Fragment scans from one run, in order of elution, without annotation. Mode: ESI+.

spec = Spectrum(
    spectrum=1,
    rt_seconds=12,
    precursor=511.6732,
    mass_to_charge=[126.056, 138.055, 139.056, 144.065, 168.066, 169.037, 186.076, 187.043, 197.028, 203.041, 204.084, 245.051, 246.047, 247.050, 263.061, 305.072, 365.105, 366.108],
    rel_int=[12, 71, 9, 9, 24, 9, 19, 9, 8, 7, 36, 29, 6, 9, 25, 18, 100, 11]
)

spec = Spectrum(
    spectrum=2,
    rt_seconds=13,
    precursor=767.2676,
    mass_to_charge=[255.070, 256.076, 261.030, 264.075, 273.083, 279.038, 321.048, 345.103, 346.101, 354.107, 355.110, 393.069, 427.073, 427.133, 428.137, 483.102, 484.101, 603.147],
    rel_int=[6, 11, 19, 11, 8, 30, 42, 26, 5, 100, 14, 9, 37, 35, 7, 73, 7, 18]
)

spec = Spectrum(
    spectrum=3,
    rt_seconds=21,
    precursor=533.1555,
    mass_to_charge=[97.027, 182.033, 191.038, 200.043, 242.054, 261.027, 263.059, 272.066, 279.038, 281.069, 321.048, 323.082, 332.088, 344.085, 353.091, 362.096, 363.066, 381.065],
    rel_int=[3, 13, 43, 27, 6, 9, 22, 48, 10, 21, 16, 3, 3, 10, 54, 100, 5, 4]
)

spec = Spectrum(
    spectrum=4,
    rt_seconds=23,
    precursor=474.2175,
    mass_to_charge=[85.029, 86.096, 90.056, 116.073, 132.076, 132.102, 133.113, 136.055, 163.059, 191.039, 191.172, 193.016, 221.021, 263.060, 276.998, 280.104, 315.051, 335.079],
    rel_int=[20, 23, 8, 6, 23, 100, 7, 5, 19, 5, 5, 7, 5, 5, 8, 7, 6, 6]
)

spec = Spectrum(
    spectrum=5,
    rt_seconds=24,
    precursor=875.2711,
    mass_to_charge=[353.091, 362.096, 363.098, 364.091, 533.156, 533.655],
    rel_int=[5, 100, 10, 3, 12, 6]
)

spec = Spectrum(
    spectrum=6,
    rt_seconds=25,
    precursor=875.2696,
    mass_to_charge=[353.092, 362.096, 363.098, 533.154, 533.654],
    rel_int=[4, 100, 8, 11, 5]
)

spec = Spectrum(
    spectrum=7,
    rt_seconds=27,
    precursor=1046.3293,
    mass_to_charge=[163.061, 325.113, 343.122, 362.096, 363.098, 364.092, 365.104, 533.155, 533.656, 534.157, 534.656],
    rel_int=[5, 5, 5, 100, 9, 2, 17, 43, 14, 5, 2]
)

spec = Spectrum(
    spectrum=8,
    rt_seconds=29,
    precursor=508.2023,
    mass_to_charge=[101.063, 103.056, 120.080, 120.115, 121.083, 127.040, 131.053, 149.059, 163.064, 166.085, 264.064, 365.105, 365.152],
    rel_int=[2, 2, 100, 3, 11, 3, 3, 7, 4, 74, 2, 16, 2]
)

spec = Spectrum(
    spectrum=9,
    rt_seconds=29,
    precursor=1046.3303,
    mass_to_charge=[163.061, 204.085, 325.113, 362.096, 363.099, 365.104, 366.111, 533.153, 533.656, 534.162],
    rel_int=[6, 2, 5, 100, 9, 16, 2, 45, 18, 6]
)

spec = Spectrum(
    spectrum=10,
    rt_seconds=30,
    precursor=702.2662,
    mass_to_charge=[127.038, 145.049, 163.060, 164.063, 191.039, 200.042, 263.059, 272.065, 281.070, 321.048, 325.113, 326.117, 343.126, 344.085, 353.090, 362.096, 363.098, 365.106],
    rel_int=[4, 14, 40, 3, 3, 2, 4, 7, 8, 2, 13, 2, 4, 5, 20, 100, 5, 12]
)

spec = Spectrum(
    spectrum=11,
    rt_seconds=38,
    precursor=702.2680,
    mass_to_charge=[127.038, 145.049, 163.059, 164.063, 200.044, 240.133, 263.060, 272.065, 281.072, 321.047, 325.113, 343.124, 344.087, 353.091, 357.215, 362.096, 363.097, 365.105],
    rel_int=[4, 8, 26, 3, 2, 4, 6, 7, 9, 3, 16, 7, 4, 19, 10, 100, 4, 12]
)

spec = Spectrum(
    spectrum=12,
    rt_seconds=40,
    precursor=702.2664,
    mass_to_charge=[97.028, 129.099, 145.049, 163.059, 191.044, 240.134, 272.064, 281.068, 321.049, 325.113, 343.122, 344.085, 353.093, 357.212, 358.211, 362.096, 363.097, 365.105],
    rel_int=[3, 4, 14, 33, 3, 5, 8, 10, 3, 15, 3, 6, 18, 15, 3, 100, 6, 17]
)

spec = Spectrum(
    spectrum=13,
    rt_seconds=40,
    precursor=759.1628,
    mass_to_charge=[204.090, 261.027, 279.040, 321.049, 322.052, 328.164, 366.135, 376.979, 417.047, 418.057, 419.044, 435.057, 436.053, 437.055, 483.100, 484.113, 603.147, 604.150],
    rel_int=[9, 28, 49, 54, 10, 10, 9, 10, 37, 9, 11, 57, 14, 14, 100, 22, 52, 23]
)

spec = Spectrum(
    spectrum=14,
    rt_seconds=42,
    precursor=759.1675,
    mass_to_charge=[261.040, 279.039, 321.048, 322.053, 353.086, 365.104, 393.075, 417.050, 418.045, 419.048, 435.054, 436.061, 483.103, 484.110, 543.122, 603.145, 604.150, 723.183],
    rel_int=[8, 44, 34, 9, 6, 13, 7, 33, 7, 15, 43, 11, 100, 18, 9, 42, 18, 6]
)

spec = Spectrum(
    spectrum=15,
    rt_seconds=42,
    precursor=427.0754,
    mass_to_charge=[158.996, 170.995, 182.996, 185.010, 189.010, 195.018, 201.007, 202.012, 203.023, 204.083, 231.015, 243.045, 251.067, 261.028, 262.036, 279.038, 279.082, 321.055],
    rel_int=[12, 10, 10, 14, 9, 10, 18, 9, 6, 6, 8, 7, 7, 65, 6, 100, 8, 16]
)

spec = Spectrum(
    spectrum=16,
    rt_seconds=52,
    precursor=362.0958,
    mass_to_charge=[85.029, 87.044, 97.031, 98.978, 99.043, 100.993, 107.006, 127.044, 159.010, 161.023, 163.063, 191.028, 203.050, 244.138, 261.031, 261.151, 279.042, 353.089],
    rel_int=[56, 44, 52, 43, 48, 55, 58, 82, 54, 50, 94, 52, 47, 45, 91, 45, 100, 54]
)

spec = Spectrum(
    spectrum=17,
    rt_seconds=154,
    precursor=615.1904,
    mass_to_charge=[279.088, 301.070, 325.038, 333.003, 337.104, 338.109, 339.111, 371.077, 390.017, 410.063, 428.049, 443.744, 447.959, 506.171],
    rel_int=[3, 11, 2, 2, 100, 18, 4, 2, 2, 2, 3, 2, 2, 3]
)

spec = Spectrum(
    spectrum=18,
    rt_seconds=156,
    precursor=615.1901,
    mass_to_charge=[216.891, 233.026, 238.910, 279.091, 301.074, 336.055, 337.104, 338.108, 339.111, 340.999, 448.941, 458.464, 466.045, 478.947, 493.556, 516.989, 520.985, 526.075],
    rel_int=[3, 2, 3, 2, 18, 2, 100, 20, 5, 2, 2, 2, 2, 3, 2, 2, 3, 2]
)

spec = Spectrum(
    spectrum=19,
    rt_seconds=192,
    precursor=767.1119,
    mass_to_charge=[102.055, 116.074, 183.151, 184.156, 195.078, 211.146, 270.188, 339.687, 340.192, 398.251, 447.727, 482.225, 491.237, 512.287, 513.296, 575.926, 622.040, 696.370],
    rel_int=[44, 25, 100, 22, 21, 21, 28, 41, 33, 35, 34, 19, 35, 52, 31, 23, 28, 35]
)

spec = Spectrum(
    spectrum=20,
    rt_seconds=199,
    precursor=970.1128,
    mass_to_charge=[183.150, 213.092, 231.097, 243.135, 308.161, 312.162, 326.170, 344.180, 439.212, 455.213, 540.265, 541.275, 542.246, 740.363, 966.452, 966.945, 967.452, 967.949],
    rel_int=[23, 58, 45, 24, 29, 24, 61, 45, 37, 25, 63, 24, 35, 21, 55, 100, 77, 29]
)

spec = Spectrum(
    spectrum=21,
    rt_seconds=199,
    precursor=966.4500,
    mass_to_charge=[185.093, 213.085, 231.098, 243.136, 308.160, 310.176, 312.159, 326.171, 330.169, 344.179, 439.214, 473.220, 540.266, 542.244, 637.324, 655.328, 673.339, 966.451],
    rel_int=[27, 71, 36, 37, 33, 40, 21, 100, 27, 31, 24, 51, 66, 61, 22, 40, 35, 97]
)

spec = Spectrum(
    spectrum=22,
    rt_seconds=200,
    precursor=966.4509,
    mass_to_charge=[213.090, 231.098, 243.133, 310.179, 326.170, 344.181, 439.217, 473.222, 524.235, 540.268, 542.250, 560.263, 637.316, 655.332, 673.347, 740.377, 741.384, 966.452],
    rel_int=[44, 48, 38, 63, 80, 44, 25, 37, 30, 85, 46, 36, 26, 31, 28, 38, 28, 100]
)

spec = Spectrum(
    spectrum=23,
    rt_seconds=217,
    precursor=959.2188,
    mass_to_charge=[112.086, 183.149, 184.156, 189.121, 190.124, 211.144, 212.140, 239.159, 286.176, 287.180, 310.208, 385.242, 608.831, 826.131, 858.400, 858.655, 858.907, 888.183],
    rel_int=[3, 27, 3, 13, 3, 34, 3, 3, 100, 19, 3, 4, 5, 3, 8, 4, 6, 5]
)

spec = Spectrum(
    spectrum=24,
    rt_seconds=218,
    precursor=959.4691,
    mass_to_charge=[183.148, 211.145, 286.174, 287.178, 322.174, 365.102, 385.251, 402.270, 483.377, 672.831, 729.345, 783.358, 787.860, 813.378, 826.113, 858.384, 859.648, 912.422],
    rel_int=[13, 16, 100, 12, 5, 5, 5, 5, 5, 5, 7, 6, 6, 5, 5, 5, 6, 5]
)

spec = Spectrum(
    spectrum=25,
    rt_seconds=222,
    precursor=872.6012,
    mass_to_charge=[84.083, 101.092, 157.133, 181.059, 183.149, 185.136, 189.121, 211.143, 212.147, 226.074, 227.070, 228.170, 237.133, 286.176, 287.179, 301.167, 385.242, 428.211],
    rel_int=[6, 6, 53, 6, 36, 9, 6, 37, 8, 7, 7, 6, 7, 100, 16, 6, 9, 10]
)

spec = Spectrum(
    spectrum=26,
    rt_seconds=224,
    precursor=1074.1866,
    mass_to_charge=[139.057, 183.148, 183.182, 211.146, 213.145, 286.177, 287.179, 288.184, 302.163, 385.240, 760.294, 774.781, 831.392, 846.714, 896.058, 904.913, 979.788, 1004.905],
    rel_int=[5, 12, 5, 26, 5, 100, 19, 7, 7, 12, 5, 5, 5, 5, 5, 6, 8, 5]
)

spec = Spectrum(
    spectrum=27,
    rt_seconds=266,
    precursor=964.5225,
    mass_to_charge=[198.125, 226.119, 229.152, 311.208, 328.167, 339.200, 340.208, 341.148, 392.201, 399.228, 454.258, 507.222, 732.330, 845.423, 892.997, 906.486, 907.002, 964.527],
    rel_int=[16, 100, 31, 24, 18, 25, 16, 17, 14, 16, 21, 24, 18, 22, 15, 40, 22, 33]
)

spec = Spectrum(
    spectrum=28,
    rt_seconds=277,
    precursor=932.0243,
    mass_to_charge=[136.075, 183.149, 211.143, 226.117, 227.103, 245.128, 261.115, 326.206, 339.239, 340.161, 410.244, 444.235, 453.247, 473.243, 566.320, 640.387, 753.439, 932.028],
    rel_int=[27, 52, 58, 100, 27, 26, 21, 22, 27, 24, 24, 20, 27, 21, 21, 24, 21, 31]
)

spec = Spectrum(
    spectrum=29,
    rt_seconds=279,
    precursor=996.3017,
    mass_to_charge=[136.075, 169.095, 183.148, 198.123, 211.143, 217.134, 226.118, 245.128, 268.165, 282.180, 318.146, 340.171, 344.200, 410.237, 453.246, 473.238, 578.302, 924.986],
    rel_int=[26, 32, 58, 33, 56, 35, 100, 34, 38, 24, 27, 35, 35, 64, 36, 47, 35, 28]
)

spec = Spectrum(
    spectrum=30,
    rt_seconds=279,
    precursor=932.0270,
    mass_to_charge=[115.084, 129.101, 183.150, 197.127, 198.125, 211.142, 217.135, 226.117, 227.101, 245.127, 261.128, 268.165, 340.160, 410.238, 453.249, 473.248, 636.296, 925.498],
    rel_int=[16, 18, 34, 23, 34, 29, 28, 100, 18, 16, 16, 21, 23, 18, 16, 15, 15, 17]
)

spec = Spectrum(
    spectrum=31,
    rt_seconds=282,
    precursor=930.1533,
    mass_to_charge=[136.076, 169.094, 183.148, 198.124, 211.145, 217.132, 226.118, 227.103, 245.128, 268.165, 282.183, 318.143, 340.160, 367.234, 410.238, 453.246, 473.241, 776.463],
    rel_int=[33, 26, 48, 29, 52, 21, 100, 25, 26, 38, 22, 27, 37, 22, 36, 30, 26, 22]
)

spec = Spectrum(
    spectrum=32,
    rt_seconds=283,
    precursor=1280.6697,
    mass_to_charge=[183.147, 211.143, 226.118, 245.126, 268.166, 282.185, 318.144, 340.176, 367.234, 410.242, 437.213, 453.242, 473.236, 566.332, 578.299, 1135.610, 1136.109, 1136.607],
    rel_int=[46, 71, 100, 43, 48, 41, 58, 52, 48, 78, 45, 37, 65, 38, 54, 47, 39, 33]
)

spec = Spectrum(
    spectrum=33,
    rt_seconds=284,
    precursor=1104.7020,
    mass_to_charge=[183.149, 211.144, 226.120, 233.128, 268.166, 324.228, 340.162, 367.235, 410.242, 453.243, 465.212, 473.240, 566.324, 677.398, 974.007, 1071.553, 1072.063, 1072.565],
    rel_int=[44, 80, 100, 39, 47, 33, 43, 36, 32, 34, 29, 43, 34, 32, 31, 48, 46, 51]
)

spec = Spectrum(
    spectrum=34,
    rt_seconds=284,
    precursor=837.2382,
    mass_to_charge=[115.088, 136.075, 169.096, 183.149, 198.124, 211.144, 217.136, 226.119, 227.103, 245.130, 268.168, 340.163, 344.199, 367.237, 410.243, 411.218, 437.217, 453.247],
    rel_int=[20, 27, 24, 49, 29, 53, 21, 100, 46, 30, 30, 31, 23, 29, 27, 21, 22, 22]
)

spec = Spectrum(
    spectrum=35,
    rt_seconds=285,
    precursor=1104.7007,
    mass_to_charge=[169.096, 183.149, 198.122, 226.118, 233.127, 268.168, 340.160, 410.245, 453.246, 465.213, 473.236, 480.318, 566.329, 973.997, 974.511, 1071.567, 1072.060, 1072.564],
    rel_int=[51, 67, 47, 100, 39, 52, 44, 69, 53, 38, 59, 46, 38, 39, 36, 41, 70, 43]
)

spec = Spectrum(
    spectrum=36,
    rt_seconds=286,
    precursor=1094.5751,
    mass_to_charge=[136.076, 183.148, 211.143, 217.132, 226.118, 245.128, 268.166, 318.142, 340.161, 367.235, 410.239, 443.296, 453.247, 473.239, 566.326, 578.300, 684.376, 781.930],
    rel_int=[31, 63, 39, 28, 100, 35, 54, 30, 41, 28, 68, 61, 42, 65, 35, 52, 50, 29]
)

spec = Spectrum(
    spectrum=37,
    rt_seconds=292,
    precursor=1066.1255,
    mass_to_charge=[183.148, 211.144, 217.133, 226.118, 244.165, 245.128, 268.163, 282.182, 340.163, 367.234, 410.237, 453.243, 473.242, 566.329, 578.299, 584.308, 889.547, 942.493],
    rel_int=[56, 52, 32, 100, 42, 28, 52, 39, 29, 28, 50, 28, 38, 28, 30, 45, 31, 36]
)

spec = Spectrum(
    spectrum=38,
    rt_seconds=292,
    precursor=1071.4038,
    mass_to_charge=[136.075, 183.149, 198.122, 211.143, 217.132, 226.119, 227.106, 233.128, 244.165, 245.127, 410.242, 453.243, 473.237, 480.318, 578.301, 584.308, 584.811, 942.489],
    rel_int=[22, 49, 22, 60, 19, 100, 19, 21, 54, 34, 24, 18, 38, 20, 21, 43, 22, 27]
)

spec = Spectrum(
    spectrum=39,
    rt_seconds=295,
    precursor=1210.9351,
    mass_to_charge=[183.149, 211.145, 217.132, 226.118, 268.166, 323.170, 327.166, 340.169, 356.190, 410.244, 436.256, 469.275, 511.285, 624.373, 687.386, 687.887, 688.390, 946.529],
    rel_int=[32, 30, 18, 100, 17, 29, 19, 15, 16, 18, 39, 20, 16, 14, 26, 35, 16, 14]
)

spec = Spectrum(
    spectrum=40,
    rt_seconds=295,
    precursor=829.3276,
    mass_to_charge=[110.072, 115.087, 129.102, 169.098, 183.147, 198.124, 211.143, 212.142, 217.132, 226.119, 226.155, 227.105, 245.131, 268.166, 323.171, 324.227, 340.167, 507.219],
    rel_int=[25, 19, 35, 23, 61, 30, 66, 21, 25, 100, 18, 18, 18, 18, 20, 18, 18, 20]
)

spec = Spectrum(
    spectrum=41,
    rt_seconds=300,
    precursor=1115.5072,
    mass_to_charge=[169.132, 183.150, 197.129, 198.123, 211.142, 217.134, 226.118, 245.128, 268.168, 323.171, 340.160, 354.178, 410.238, 436.254, 453.242, 511.289, 624.372, 776.457],
    rel_int=[20, 32, 14, 27, 40, 15, 100, 17, 20, 32, 16, 15, 21, 35, 22, 14, 18, 14]
)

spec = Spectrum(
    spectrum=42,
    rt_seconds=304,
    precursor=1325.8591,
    mass_to_charge=[183.150, 198.124, 211.143, 226.119, 227.122, 268.164, 309.155, 323.168, 354.174, 367.231, 410.239, 436.249, 470.247, 473.244, 480.312, 511.294, 624.372, 1059.616],
    rel_int=[35, 33, 33, 100, 21, 48, 20, 24, 20, 33, 31, 42, 20, 20, 34, 26, 26, 22]
)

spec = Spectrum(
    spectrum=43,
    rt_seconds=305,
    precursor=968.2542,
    mass_to_charge=[110.070, 136.074, 183.148, 197.129, 198.125, 211.144, 226.117, 227.102, 227.119, 245.131, 268.163, 323.169, 340.158, 354.177, 436.250, 453.254, 507.224, 511.288],
    rel_int=[27, 23, 46, 20, 41, 60, 100, 21, 19, 22, 19, 23, 19, 23, 29, 18, 18, 19]
)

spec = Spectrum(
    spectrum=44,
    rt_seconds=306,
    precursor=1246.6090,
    mass_to_charge=[169.130, 183.146, 211.142, 212.145, 226.118, 245.133, 257.126, 261.122, 268.165, 323.167, 340.174, 367.234, 410.237, 436.253, 453.249, 473.247, 625.377, 1143.622],
    rel_int=[23, 35, 50, 20, 100, 20, 20, 19, 37, 20, 19, 20, 44, 29, 24, 24, 19, 26]
)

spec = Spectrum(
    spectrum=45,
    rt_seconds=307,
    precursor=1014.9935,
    mass_to_charge=[110.069, 115.087, 129.101, 183.148, 198.123, 211.144, 226.119, 226.156, 227.121, 268.125, 323.178, 339.205, 354.176, 436.251, 453.248, 507.223, 511.282, 624.367],
    rel_int=[17, 15, 18, 39, 18, 33, 100, 16, 16, 16, 15, 16, 16, 23, 14, 20, 17, 16]
)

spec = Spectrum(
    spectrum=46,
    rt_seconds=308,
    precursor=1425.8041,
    mass_to_charge=[183.147, 198.125, 211.146, 226.118, 242.149, 257.123, 323.171, 327.166, 436.256, 440.244, 511.289, 624.375, 640.379, 662.419, 862.473, 893.991, 1059.625, 1190.411],
    rel_int=[32, 25, 29, 100, 18, 21, 29, 19, 64, 26, 34, 20, 22, 24, 21, 18, 19, 20]
)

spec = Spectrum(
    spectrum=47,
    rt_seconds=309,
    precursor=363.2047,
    mass_to_charge=[121.094, 137.133, 165.007, 166.976, 169.024, 183.070, 201.081, 211.061, 219.090, 237.099, 238.102, 239.106, 255.110, 275.081, 297.997, 326.988, 331.705, 363.205],
    rel_int=[3, 3, 4, 4, 3, 4, 7, 3, 21, 100, 11, 5, 5, 3, 3, 5, 3, 4]
)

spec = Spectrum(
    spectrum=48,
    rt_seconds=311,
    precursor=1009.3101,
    mass_to_charge=[115.088, 183.148, 198.124, 211.142, 226.118, 245.129, 323.167, 324.225, 327.165, 354.176, 399.227, 410.238, 426.236, 436.254, 453.256, 507.225, 511.286, 624.369],
    rel_int=[13, 51, 26, 46, 100, 13, 25, 15, 15, 13, 14, 15, 12, 37, 12, 19, 16, 20]
)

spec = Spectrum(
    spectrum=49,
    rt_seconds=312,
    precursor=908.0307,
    mass_to_charge=[115.084, 120.082, 136.075, 169.097, 183.148, 198.123, 211.142, 226.117, 227.118, 261.121, 268.127, 323.170, 339.201, 340.158, 453.243, 578.302, 624.373, 816.900],
    rel_int=[21, 16, 16, 12, 34, 21, 26, 100, 16, 13, 15, 22, 14, 18, 14, 16, 12, 17]
)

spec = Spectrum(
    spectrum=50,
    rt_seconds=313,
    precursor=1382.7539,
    mass_to_charge=[211.143, 226.117, 244.163, 268.165, 340.158, 367.231, 410.239, 453.239, 465.209, 566.324, 578.295, 579.302, 1167.615, 1284.707, 1285.697, 1363.722, 1364.731, 1365.727],
    rel_int=[44, 62, 33, 61, 39, 49, 44, 62, 50, 39, 47, 34, 37, 38, 33, 100, 92, 62]
)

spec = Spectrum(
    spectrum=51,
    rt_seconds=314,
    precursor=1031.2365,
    mass_to_charge=[197.128, 198.122, 211.146, 226.117, 245.133, 250.118, 268.128, 286.134, 323.170, 327.160, 339.205, 341.183, 381.219, 399.230, 436.249, 440.243, 511.295, 598.307],
    rel_int=[16, 16, 27, 100, 16, 17, 16, 15, 20, 22, 19, 25, 18, 16, 18, 16, 17, 24]
)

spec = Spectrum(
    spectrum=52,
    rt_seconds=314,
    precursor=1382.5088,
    mass_to_charge=[183.148, 226.118, 244.166, 268.164, 340.163, 367.233, 410.239, 453.247, 473.239, 566.330, 578.295, 682.368, 736.365, 1167.611, 1284.695, 1363.728, 1364.733, 1365.729],
    rel_int=[51, 83, 39, 50, 36, 61, 57, 39, 42, 44, 59, 33, 45, 37, 54, 100, 69, 38]
)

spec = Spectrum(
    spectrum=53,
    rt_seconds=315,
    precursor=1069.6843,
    mass_to_charge=[169.135, 183.148, 198.124, 211.144, 226.118, 323.173, 340.161, 342.183, 354.175, 408.258, 436.253, 453.249, 470.240, 511.286, 598.306, 624.372, 640.379, 862.477],
    rel_int=[16, 57, 18, 39, 100, 32, 13, 13, 14, 14, 35, 15, 15, 12, 26, 25, 26, 13]
)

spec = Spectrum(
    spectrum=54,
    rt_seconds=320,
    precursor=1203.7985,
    mass_to_charge=[101.072, 169.096, 169.133, 183.148, 211.142, 217.131, 226.117, 261.122, 268.163, 339.203, 340.167, 354.179, 397.220, 436.260, 460.216, 470.249, 598.298, 776.475],
    rel_int=[21, 27, 25, 28, 22, 23, 100, 21, 23, 23, 23, 26, 20, 22, 25, 23, 19, 22]
)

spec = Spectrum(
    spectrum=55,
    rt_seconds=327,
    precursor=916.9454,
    mass_to_charge=[110.072, 183.150, 198.123, 205.121, 211.144, 226.118, 245.126, 323.172, 354.177, 436.250, 444.238, 470.239, 507.222, 511.284, 624.368, 625.367, 640.364, 640.877],
    rel_int=[27, 74, 31, 19, 50, 100, 23, 34, 38, 25, 22, 21, 21, 33, 44, 19, 24, 20]
)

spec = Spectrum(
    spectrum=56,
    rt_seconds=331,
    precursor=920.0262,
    mass_to_charge=[110.074, 129.104, 183.146, 198.122, 211.143, 226.118, 226.151, 227.122, 257.124, 261.122, 309.155, 323.174, 324.232, 354.176, 408.268, 624.368, 640.354, 697.373],
    rel_int=[18, 22, 35, 27, 46, 100, 25, 19, 16, 17, 16, 19, 16, 29, 19, 23, 20, 21]
)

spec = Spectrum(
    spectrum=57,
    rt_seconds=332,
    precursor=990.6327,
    mass_to_charge=[120.083, 169.134, 183.148, 198.127, 205.118, 211.143, 226.118, 227.120, 245.132, 323.168, 339.199, 396.220, 436.258, 511.276, 624.371, 640.364, 640.886, 697.365],
    rel_int=[18, 17, 52, 30, 18, 52, 100, 22, 16, 21, 17, 22, 29, 25, 30, 20, 19, 20]
)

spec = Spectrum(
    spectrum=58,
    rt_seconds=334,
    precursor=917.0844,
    mass_to_charge=[169.134, 183.149, 211.142, 226.118, 243.139, 282.182, 294.180, 323.175, 339.202, 354.174, 436.246, 484.791, 507.224, 574.827, 598.297, 624.368, 640.371, 697.367],
    rel_int=[30, 42, 55, 100, 17, 14, 15, 27, 19, 18, 16, 15, 17, 16, 16, 28, 26, 14]
)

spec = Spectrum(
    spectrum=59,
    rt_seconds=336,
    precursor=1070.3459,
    mass_to_charge=[136.077, 183.154, 211.147, 226.118, 294.180, 323.170, 325.186, 339.196, 342.186, 354.178, 436.253, 511.287, 598.304, 640.381, 753.440, 785.453, 862.466, 933.501],
    rel_int=[19, 33, 24, 100, 15, 34, 27, 17, 22, 23, 31, 21, 21, 20, 22, 16, 23, 18]
)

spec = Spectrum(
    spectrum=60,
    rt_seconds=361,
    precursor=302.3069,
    mass_to_charge=[109.119, 113.022, 119.086, 182.973, 199.031, 229.071, 247.118, 255.157, 257.111, 258.270, 284.294, 302.305],
    rel_int=[8, 7, 5, 5, 6, 11, 10, 6, 5, 5, 12, 100]
)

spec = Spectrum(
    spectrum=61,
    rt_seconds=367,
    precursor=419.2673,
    mass_to_charge=[211.101, 229.110, 247.120, 248.125, 265.132, 266.137, 283.141, 419.268],
    rel_int=[15, 21, 54, 7, 100, 9, 10, 3]
)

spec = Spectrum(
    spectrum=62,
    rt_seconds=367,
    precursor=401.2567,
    mass_to_charge=[211.099, 229.078, 229.111, 247.121, 247.180, 248.127, 249.123, 249.152, 265.132, 266.134, 267.135, 283.143],
    rel_int=[13, 2, 16, 53, 2, 4, 3, 6, 100, 9, 3, 15]
)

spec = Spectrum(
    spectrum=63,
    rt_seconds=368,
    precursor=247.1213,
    mass_to_charge=[97.969, 107.090, 110.982, 121.026, 128.985, 134.991, 157.079, 158.097, 165.115, 184.931, 188.980, 206.094, 211.100, 229.112, 247.119],
    rel_int=[19, 14, 13, 14, 13, 11, 11, 13, 12, 13, 11, 13, 29, 30, 100]
)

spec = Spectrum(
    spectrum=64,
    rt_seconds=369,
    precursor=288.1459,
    mass_to_charge=[96.999, 97.989, 115.007, 121.070, 123.114, 179.020, 199.040, 211.098, 213.041, 229.108, 247.122, 248.121, 251.107, 263.093, 265.131, 266.135, 279.124, 283.142],
    rel_int=[5, 4, 4, 5, 4, 4, 4, 18, 5, 16, 49, 13, 5, 4, 100, 6, 4, 16]
)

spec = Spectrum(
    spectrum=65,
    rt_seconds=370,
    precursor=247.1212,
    mass_to_charge=[95.011, 124.088, 125.067, 127.002, 135.006, 135.037, 140.957, 163.026, 165.110, 179.093, 206.928, 211.062, 211.097, 229.108, 247.119],
    rel_int=[11, 23, 10, 11, 14, 10, 10, 11, 10, 11, 17, 16, 50, 43, 100]
)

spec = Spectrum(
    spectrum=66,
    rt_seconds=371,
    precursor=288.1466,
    mass_to_charge=[115.976, 127.039, 136.933, 143.046, 171.055, 188.143, 211.100, 212.051, 215.025, 229.110, 247.119, 248.127, 265.132, 266.137, 270.133, 281.112, 282.107, 283.147],
    rel_int=[4, 5, 4, 5, 5, 5, 10, 4, 4, 22, 37, 7, 100, 14, 6, 7, 4, 5]
)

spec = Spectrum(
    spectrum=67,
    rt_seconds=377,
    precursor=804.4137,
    mass_to_charge=[122.061, 134.062, 136.075, 140.073, 152.070, 184.073, 206.099, 220.041, 339.287, 340.291, 350.145, 540.310, 558.321, 559.328, 560.326, 563.987, 588.332, 804.402],
    rel_int=[13, 8, 12, 8, 22, 15, 7, 7, 100, 16, 13, 20, 76, 32, 8, 7, 17, 9]
)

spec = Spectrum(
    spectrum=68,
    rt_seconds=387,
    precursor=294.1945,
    mass_to_charge=[90.016, 109.102, 112.030, 112.992, 123.118, 131.002, 134.995, 149.013, 167.024, 203.145, 223.051, 239.133, 247.116, 255.132, 257.137, 257.209, 275.150, 276.160],
    rel_int=[7, 5, 11, 7, 5, 26, 7, 35, 32, 9, 12, 22, 10, 5, 17, 6, 100, 14]
)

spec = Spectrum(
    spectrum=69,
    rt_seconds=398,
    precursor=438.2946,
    mass_to_charge=[96.091, 98.983, 129.102, 154.941, 155.008, 194.003, 229.104, 247.098, 257.078, 266.284, 267.286, 268.287, 284.292, 315.184, 321.889, 335.053, 419.178, 422.295],
    rel_int=[3, 3, 3, 3, 4, 3, 3, 4, 3, 100, 19, 3, 25, 3, 3, 3, 3, 3]
)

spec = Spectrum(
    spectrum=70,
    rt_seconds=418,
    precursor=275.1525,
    mass_to_charge=[110.984, 126.071, 147.003, 158.104, 167.007, 179.083, 193.035, 209.050, 209.087, 223.159, 239.133, 240.137, 241.113, 256.263, 257.143, 258.147, 263.019, 275.153],
    rel_int=[1, 2, 2, 1, 1, 2, 1, 1, 1, 1, 18, 5, 1, 3, 32, 5, 1, 100]
)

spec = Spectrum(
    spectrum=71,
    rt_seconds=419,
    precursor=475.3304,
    mass_to_charge=[239.131, 257.142, 275.153, 275.294, 276.156, 277.156, 293.164, 294.165, 311.173, 457.315],
    rel_int=[8, 20, 100, 3, 13, 6, 41, 5, 7, 4]
)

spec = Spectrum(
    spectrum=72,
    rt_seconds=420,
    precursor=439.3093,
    mass_to_charge=[177.060, 184.000, 201.183, 218.861, 239.132, 245.154, 247.174, 248.081, 251.072, 257.142, 258.143, 275.152, 276.155, 293.163, 294.165, 311.176, 341.264, 437.153],
    rel_int=[2, 2, 2, 2, 18, 2, 3, 2, 2, 30, 3, 100, 9, 44, 7, 6, 3, 2]
)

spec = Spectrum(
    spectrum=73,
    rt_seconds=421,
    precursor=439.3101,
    mass_to_charge=[167.038, 201.184, 201.214, 202.974, 239.133, 240.136, 257.142, 258.144, 268.871, 275.153, 276.160, 293.163, 294.165, 311.181, 311.978, 367.224, 437.198],
    rel_int=[2, 4, 3, 2, 20, 3, 22, 4, 2, 100, 6, 50, 4, 6, 2, 3, 2]
)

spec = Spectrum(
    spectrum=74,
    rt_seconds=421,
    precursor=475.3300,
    mass_to_charge=[201.888, 239.132, 257.141, 258.149, 275.152, 276.156, 279.040, 293.161, 294.166, 295.161, 307.107, 311.174, 349.668, 399.316, 404.081],
    rel_int=[2, 9, 20, 3, 100, 16, 3, 44, 7, 2, 4, 6, 2, 3, 2]
)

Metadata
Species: Homo sapiens
Acquired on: maXis
Method: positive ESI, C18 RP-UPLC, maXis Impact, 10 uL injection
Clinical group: healthy
Extract: methanol-water (4:1)
Material: breast milk
